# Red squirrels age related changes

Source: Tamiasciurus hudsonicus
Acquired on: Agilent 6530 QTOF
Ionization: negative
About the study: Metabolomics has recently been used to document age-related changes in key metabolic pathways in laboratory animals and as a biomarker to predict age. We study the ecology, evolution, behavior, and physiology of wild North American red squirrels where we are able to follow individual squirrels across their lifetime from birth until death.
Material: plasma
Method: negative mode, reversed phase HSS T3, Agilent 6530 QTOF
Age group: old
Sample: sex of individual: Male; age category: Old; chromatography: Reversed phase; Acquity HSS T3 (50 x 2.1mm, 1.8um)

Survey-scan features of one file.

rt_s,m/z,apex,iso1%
1498,173.957,4.6e3,-
1498,203.972,1.5e3,-
1499,946.580,8.5e3,54
1499,868.565,7.7e3,51
1499,906.585,2.5e3,62
1499,362.946,1.5e3,-
1499,159.949,1.5e3,-
1500,163.898,2.1e3,-
1500,119.908,2.0e3,-
1500,134.891,1.4e3,-
1500,818.570,1.4e3,64
1500,858.540,2.1e3,-
1501,842.593,7.3e3,48
1501,789.613,6.9e3,-
1501,339.200,6.3e3,25
1501,967.003,1.9e3,-
1501,814.596,9.5e3,48
1501,898.581,8.1e3,52
1501,147.927,1.7e3,-
1501,866.593,1.5e3,57
1502,712.529,9.0e3,41
1502,833.567,5.0e3,-
1503,922.581,3.5e3,58
1503,754.544,2.6e3,-
1503,778.542,2.5e3,51
1503,753.555,1.7e3,-
1503,774.545,8.4e3,53
1503,903.599,2.0e3,91
1505,794.568,1.5e3,-
1506,672.580,3.7e3,52
1506,951.836,2.0e3,57
1507,834.547,2.1e3,-
1507,738.541,7.8e3,-
1507,740.539,1.6e3,-
1508,762.545,8.0e3,50
1508,816.559,1.7e3,55
1509,983.814,1.6e3,74
1509,642.568,3.9e3,44
1510,842.466,1.5e3,67
1511,714.543,7.4e3,41
1511,833.591,7.4e3,-
1511,834.563,2.0e3,-
1512,780.556,2.3e3,50
1512,800.623,2.0e3,61
1512,810.530,3.6e3,46
1512,916.540,3.0e3,59
1513,132.868,1.6e3,-
1513,922.581,1.9e3,39
1514,966.564,2.4e3,60
1514,826.593,1.6e3,65
1514,889.566,2.0e3,-
1514,226.978,1.5e3,-
1514,960.550,1.4e3,50
1515,738.544,8.5e3,48
1515,792.556,5.8e3,45
1515,764.575,2.3e3,59
1515,870.586,1.7e3,71
1515,948.590,1.6e3,83
1515,129.936,9.8e3,-
1515,890.548,1.4e3,-
1516,756.556,1.7e3,-
1516,159.948,2.1e3,-
1517,700.529,6.7e3,41
1517,768.554,6.1e3,53
1517,886.574,5.8e3,-
1517,808.563,4.9e3,46
1517,415.226,1.6e3,-
1518,714.543,7.2e3,49
1518,802.592,3.5e3,51
1518,730.541,2.9e3,49
1518,834.530,2.0e3,-
1518,192.928,1.7e3,-
1518,954.564,1.6e3,63
1519,171.944,1.7e3,-
1519,751.563,1.7e3,59
1520,864.608,2.2e3,56
1520,174.954,4.4e3,-
1520,362.946,2.7e3,34
1520,814.596,2.2e3,48
1520,804.580,2.0e3,-
1520,164.922,1.5e3,-
1520,348.949,1.5e3,-
1521,119.908,6.1e3,-
1521,165.895,3.1e3,-
1521,231.931,2.9e3,-
1521,863.593,2.5e3,-
1521,121.905,1.9e3,-
1521,134.864,1.5e3,-
1521,163.898,6.9e3,-
1521,153.868,1.9e3,-
1521,841.627,1.7e3,-
1521,597.304,1.6e3,38
1521,207.924,1.4e3,-
1522,868.608,3.1e3,61
1522,869.605,1.8e3,-
1522,842.539,3.6e3,57
1523,914.570,2.6e3,55
1523,992.582,2.9e3,54
1523,986.562,1.5e3,-
1524,675.476,5.2e3,34
1524,159.949,1.8e3,-
1524,134.864,1.6e3,-
1525,685.505,6.8e3,48
1525,859.599,5.2e3,-
1525,715.575,3.8e3,-
1525,833.524,3.3e3,-
1525,942.555,3.0e3,61
1525,509.289,2.6e3,-
1525,888.568,2.4e3,60
1525,780.563,2.4e3,48
1525,716.568,2.0e3,30
1525,738.534,1.6e3,49
1525,871.602,3.2e3,-
1525,834.539,1.9e3,-
1525,795.592,1.6e3,-
1526,702.543,8.5e3,52
1526,762.540,3.0e3,50
1526,764.555,1.4e3,47
1526,635.489,1.8e3,-
1526,115.957,1.5e3,-
1526,625.465,1.4e3,-
1527,636.556,5.7e3,42
1527,794.572,3.4e3,-
1527,756.556,3.1e3,47
1527,883.589,1.8e3,-
1527,860.559,1.6e3,-
1527,872.588,2.5e3,45
1527,626.527,2.0e3,-
1528,653.476,7.7e3,38
1528,948.595,3.8e3,56
1528,870.581,3.6e3,-
1528,838.596,6.0e3,53
1530,339.200,8.3e3,23
1530,850.474,2.2e3,53
1530,818.534,7.5e3,48
1531,868.608,5.0e3,54
1531,612.558,4.8e3,45
1531,602.529,4.1e3,38
1531,886.536,1.7e3,-
1531,820.553,1.6e3,-
1532,173.930,7.8e3,-
1532,874.578,2.9e3,55
1532,864.604,2.8e3,64
1533,814.598,3.0e3,57
1533,796.559,2.4e3,52
1533,860.545,1.7e3,-
1534,153.868,2.9e3,-
1534,164.918,1.5e3,-
1535,794.535,8.5e3,47
1535,912.592,4.6e3,54
1535,862.535,2.8e3,47
1535,885.564,2.0e3,-
1535,155.866,2.0e3,-
1535,826.473,2.6e3,55
1535,784.506,2.1e3,53
1535,836.594,1.8e3,-
1535,930.538,1.6e3,69
1536,834.567,3.7e3,50
1536,165.895,2.9e3,-
1536,906.616,1.4e3,55
1537,846.588,7.2e3,43
1537,121.905,1.9e3,-
1538,119.908,5.9e3,-
1538,992.579,2.6e3,-
1538,898.579,1.7e3,-
1538,207.924,1.5e3,-
1538,362.946,2.6e3,-
1539,173.957,4.6e3,-
1539,710.504,1.4e3,59
1539,908.600,4.6e3,61
1539,976.579,1.5e3,45
1540,614.528,7.8e3,36
1541,624.558,8.5e3,47
1541,661.505,6.6e3,43
1541,820.552,4.7e3,55
1541,829.642,2.4e3,-
1541,147.927,2.2e3,-
1542,173.927,9.7e3,-
1542,852.486,2.2e3,55
1542,788.557,1.9e3,61
1543,904.547,1.4e3,65
1543,714.547,2.5e3,59
1544,990.754,2.5e3,75
1544,714.542,2.3e3,62
1544,764.557,1.6e3,57
1545,918.554,4.2e3,77
1545,859.535,2.9e3,-
1545,794.570,2.9e3,58
1546,811.486,1.6e3,-
1546,828.486,5.7e3,55
1546,883.617,2.9e3,-
1546,884.603,2.4e3,-
1546,847.469,2.1e3,58
1546,812.535,1.6e3,48
1546,767.602,1.6e3,-
1547,902.591,2.5e3,-
1547,885.573,1.9e3,-
1548,796.549,7.6e3,51
1548,962.563,1.4e3,-
1548,864.538,1.7e3,-
1548,786.520,1.7e3,60
1549,968.580,3.4e3,56
1549,890.567,2.8e3,60
1549,923.646,3.4e3,63
1549,687.521,1.4e3,56
1550,173.926,7.3e3,-
1550,677.492,3.4e3,50
1550,701.491,1.7e3,56
1550,847.625,1.6e3,-
1550,806.619,1.5e3,-
1550,845.632,3.0e3,-
1550,805.635,2.1e3,-
1550,892.568,1.5e3,50
1551,846.621,1.6e3,-
1551,830.595,2.2e3,51
1551,164.918,1.6e3,-
1552,131.047,2.1e3,-
1552,864.601,1.6e3,-
1552,415.225,1.4e3,-
1552,958.551,1.4e3,57
1552,778.573,2.9e3,57
1554,804.601,1.6e3,-
1555,776.559,6.8e3,48
1555,918.566,1.6e3,-
1555,395.389,2.3e3,28
1555,870.627,2.0e3,67
1555,807.614,1.8e3,55
1555,754.572,1.4e3,51
1556,817.641,7.7e3,50
1556,627.476,6.1e3,41
1556,885.617,2.6e3,52
1557,173.958,4.2e3,-
1558,637.506,1.7e3,42
1559,848.595,7.8e3,55
1559,861.604,2.3e3,-
1560,916.582,3.9e3,54
1560,988.575,1.6e3,58
1560,994.596,4.0e3,64
1560,944.571,3.1e3,59
1560,362.946,2.7e3,31
1561,984.567,1.9e3,74
1561,159.947,2.2e3,-
1561,203.972,2.0e3,-
1561,195.812,1.6e3,-
1562,882.623,3.1e3,67
1562,197.808,1.7e3,-
1562,348.947,1.6e3,-
1563,352.918,1.6e3,35
1563,102.941,2.6e3,-
1563,207.923,2.6e3,19
1563,690.582,2.5e3,47
1563,786.556,1.9e3,-
1563,700.607,1.8e3,45
1564,834.599,1.4e3,52
1564,677.492,2.8e3,50
1565,173.926,5.7e3,-
1565,843.654,4.3e3,55
1565,846.620,2.1e3,-
1565,911.642,1.5e3,53
1566,660.571,6.8e3,50
1566,842.628,2.5e3,-
1566,670.601,4.3e3,47
1566,866.627,2.1e3,58
1567,754.578,4.6e3,54
1567,915.597,1.7e3,-
1567,818.629,2.3e3,55
1567,828.655,2.0e3,65
1568,778.575,5.8e3,56
1568,914.598,2.3e3,-
1571,102.940,2.6e3,-
1571,780.356,1.5e3,-
1571,717.439,1.8e3,-
1571,467.306,1.5e3,23
1572,663.522,8.6e3,44
1572,812.568,2.0e3,66
1573,466.308,3.6e3,-
1574,792.610,2.0e3,57
1575,854.638,1.6e3,57
1575,836.590,1.6e3,-
1575,885.612,1.5e3,-
1576,728.559,8.8e3,48
1576,847.625,3.7e3,46
1576,796.552,2.7e3,56
1576,844.653,2.5e3,49
1576,914.608,2.3e3,58
1576,884.628,2.4e3,-
1577,101.024,2.7e3,-
1577,782.565,2.4e3,63
1577,846.623,6.4e3,-
1579,742.572,1.9e3,47
1579,830.607,1.5e3,-
1579,321.210,2.3e3,-
1580,102.935,3.6e3,-
1580,861.558,1.5e3,-
1580,230.871,2.1e3,-
1581,102.953,2.1e3,-
1582,200.859,2.1e3,-
1583,859.536,2.9e3,-
1583,861.549,1.5e3,-
1586,860.540,1.9e3,-
1587,884.615,1.7e3,-
1587,886.613,2.7e3,-
1587,808.599,1.8e3,67
1588,818.629,8.7e3,54
1588,884.632,1.5e3,-
1588,821.632,6.0e3,53
1588,967.635,2.8e3,67
1588,917.605,2.6e3,72
1588,954.601,1.4e3,-
1589,899.647,7.8e3,56
1589,866.553,1.8e3,-
1590,798.564,4.7e3,52
1590,889.615,2.9e3,56
1590,788.535,2.0e3,44
1590,781.593,1.5e3,39
1591,957.604,1.5e3,67
1591,780.590,2.7e3,-
1592,887.568,2.5e3,-
1593,164.919,1.7e3,-
1593,750.534,1.5e3,60
1594,654.559,1.7e3,58
1595,834.624,3.1e3,62
1596,994.651,2.5e3,38
1596,987.630,1.5e3,-
1596,681.509,1.5e3,41
1597,943.621,3.7e3,61
1597,983.621,2.4e3,57
1597,630.560,7.8e3,42
1597,993.651,4.4e3,-
1597,640.589,4.0e3,50
1597,915.633,3.9e3,50
1597,173.958,3.7e3,-
1597,679.507,2.9e3,-
1597,703.507,1.9e3,-
1598,847.645,8.3e3,57
1598,173.926,5.9e3,-
1598,726.534,5.5e3,62
1599,704.590,1.5e3,53
1600,102.943,2.7e3,-
1600,800.571,1.7e3,56
1601,971.661,4.2e3,72
1601,184.912,1.4e3,-
1602,680.574,2.7e3,49
1602,832.642,1.7e3,-
1602,303.898,1.7e3,30
1603,684.616,7.4e3,43
1603,776.550,3.5e3,64
1603,768.564,2.2e3,49
1603,115.921,3.0e3,-
1604,164.922,1.6e3,-
1604,138.895,1.5e3,-
1606,629.492,4.2e3,45
1607,289.918,1.9e3,-
1608,861.635,3.5e3,-
1608,928.624,2.3e3,72
1608,850.614,1.5e3,-
1609,642.560,7.1e3,45
1609,652.589,3.3e3,43
1610,738.534,7.5e3,58
1610,860.636,6.7e3,-
1611,780.592,1.4e3,56
1612,102.933,3.1e3,-
1612,164.924,1.8e3,-
1612,102.953,2.4e3,-
1613,710.631,2.5e3,48
1614,700.602,5.8e3,58
1614,184.909,1.5e3,-
1615,278.875,1.5e3,-
1617,259.871,1.5e3,-
1617,862.646,1.5e3,-
1618,756.591,2.7e3,52
1618,844.640,1.5e3,-
1619,599.321,8.7e3,32
1620,164.920,1.7e3,-
1622,764.551,1.4e3,58
1623,132.941,5.5e3,8
1623,164.923,1.9e3,-
1624,102.933,3.5e3,-
1624,102.953,2.5e3,-
1625,665.534,4.2e3,47
1625,665.538,3.8e3,53
1626,541.270,1.4e3,-
1628,218.956,1.8e3,-
1629,981.650,2.4e3,66
1629,903.636,2.3e3,55
1629,913.663,5.8e3,53
1629,931.623,1.8e3,62
1630,159.947,1.9e3,-
1630,971.622,1.4e3,65
1630,835.647,3.9e3,53
1631,159.950,1.7e3,-
1631,859.684,1.7e3,-
1634,102.941,3.1e3,-
1635,188.903,1.6e3,-
1636,138.895,1.6e3,-
1639,249.843,1.4e3,-
1640,200.859,2.7e3,-
1640,164.924,1.9e3,-
1640,138.896,1.5e3,-
1640,740.555,1.5e3,71
